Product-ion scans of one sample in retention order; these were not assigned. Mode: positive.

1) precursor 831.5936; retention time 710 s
124.090 (161), 182.226 (99), 184.073 (139), 247.166 (129), 248.158 (89), 263.085 (101), 265.078 (85), 268.088 (97), 285.093 (143), 286.099 (105), 760.506 (105), 775.594 (91), 828.541 (100), 831.596 (999)

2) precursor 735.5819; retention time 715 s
79.047 (132), 99.078 (132), 131.161 (125), 184.071 (999), 184.889 (124), 239.237 (132), 391.262 (140), 392.260 (131), 521.398 (158), 575.503 (186), 576.513 (140), 591.500 (120), 599.533 (141), 733.523 (152)

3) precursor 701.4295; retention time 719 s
124.995 (77), 168.885 (41), 184.071 (376), 185.072 (85), 195.098 (56), 228.147 (66), 624.395 (44), 645.367 (999), 646.369 (489), 646.478 (55), 647.376 (94), 699.546 (42), 699.592 (41)

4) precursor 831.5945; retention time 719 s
249.073 (123), 265.071 (131), 285.090 (182), 325.089 (102), 355.070 (110), 382.147 (102), 405.221 (103), 437.266 (108), 534.383 (97), 770.485 (115), 828.607 (97), 829.601 (142), 829.701 (105), 831.590 (999)

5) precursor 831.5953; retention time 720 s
86.092 (89), 87.044 (111), 223.055 (91), 262.076 (89), 267.079 (100), 285.104 (103), 355.065 (112), 375.283 (87), 496.932 (88), 773.509 (91), 827.628 (124), 828.626 (99), 829.618 (163), 831.596 (999)

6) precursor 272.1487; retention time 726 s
73.907 (187), 121.073 (288), 130.066 (184), 148.085 (999), 149.070 (401), 162.060 (158), 172.085 (208), 173.104 (205), 175.065 (175), 200.116 (172), 215.155 (175), 230.138 (788), 254.142 (184), 256.259 (161)

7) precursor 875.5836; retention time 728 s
127.068 (133), 135.097 (158), 159.035 (142), 268.911 (138), 296.025 (145), 305.099 (158), 456.270 (142), 806.566 (224), 808.582 (212), 809.578 (165), 837.386 (145), 872.623 (285), 873.634 (163), 875.588 (999)

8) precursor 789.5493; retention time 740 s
164.009 (157), 184.070 (999), 184.101 (132), 297.096 (93), 620.432 (86), 649.526 (115), 657.511 (93), 666.486 (99), 729.540 (86), 730.534 (123), 786.595 (174), 787.508 (84), 787.600 (299), 789.548 (811)

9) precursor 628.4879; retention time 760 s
147.109 (155), 158.957 (129), 185.078 (160), 266.267 (146), 287.256 (158), 306.297 (134), 325.311 (141), 369.341 (143), 470.135 (146), 560.500 (999), 560.597 (148), 561.508 (337), 562.500 (163), 581.764 (131)

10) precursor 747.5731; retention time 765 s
120.959 (103), 184.072 (266), 242.108 (90), 355.942 (89), 392.005 (94), 489.356 (96), 603.537 (112), 604.528 (104), 605.554 (159), 633.429 (105), 635.454 (167), 679.555 (90), 745.551 (231), 747.573 (999)

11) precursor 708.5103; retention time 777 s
184.071 (227), 327.067 (148), 439.200 (227), 440.202 (151), 495.265 (433), 496.264 (191), 500.283 (134), 551.326 (482), 552.332 (216), 607.388 (823), 608.387 (475), 639.496 (144), 663.451 (999), 664.449 (176)

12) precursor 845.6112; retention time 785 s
180.072 (114), 180.176 (109), 181.105 (130), 182.130 (121), 183.098 (111), 185.105 (116), 261.075 (145), 279.087 (152), 297.094 (243), 341.117 (109), 355.072 (109), 780.547 (234), 842.642 (328), 845.612 (999)

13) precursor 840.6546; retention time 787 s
176.081 (201), 176.116 (208), 177.108 (260), 178.128 (274), 179.125 (252), 180.112 (330), 184.072 (272), 279.086 (791), 280.087 (208), 297.097 (999), 336.154 (198), 409.226 (238), 539.350 (255), 780.553 (233)

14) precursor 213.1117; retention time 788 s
49.059 (114), 79.047 (121), 117.043 (150), 118.062 (140), 132.067 (250), 145.069 (199), 146.084 (112), 147.044 (131), 156.058 (123), 157.074 (112), 158.082 (127), 173.090 (555), 211.092 (148), 213.111 (999)

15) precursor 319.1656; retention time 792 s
123.089 (135), 140.066 (127), 146.067 (101), 195.887 (104), 203.908 (106), 212.102 (159), 213.112 (459), 214.114 (130), 237.110 (205), 238.106 (184), 247.120 (106), 278.141 (171), 279.132 (115), 319.165 (999)

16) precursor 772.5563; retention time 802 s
124.995 (175), 125.022 (154), 168.219 (134), 184.071 (999), 185.074 (150), 411.802 (136), 442.880 (145), 489.445 (140), 510.351 (159), 587.508 (180), 627.530 (221), 629.496 (136), 629.563 (196), 658.537 (159)

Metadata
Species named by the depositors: Homo sapiens
MS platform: maXis
Preparation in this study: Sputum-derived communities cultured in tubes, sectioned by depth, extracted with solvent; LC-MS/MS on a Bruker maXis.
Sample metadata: treatment: tobramycin; material: sputum culture section
Dataset: 3D WinCF Tubes
Accession: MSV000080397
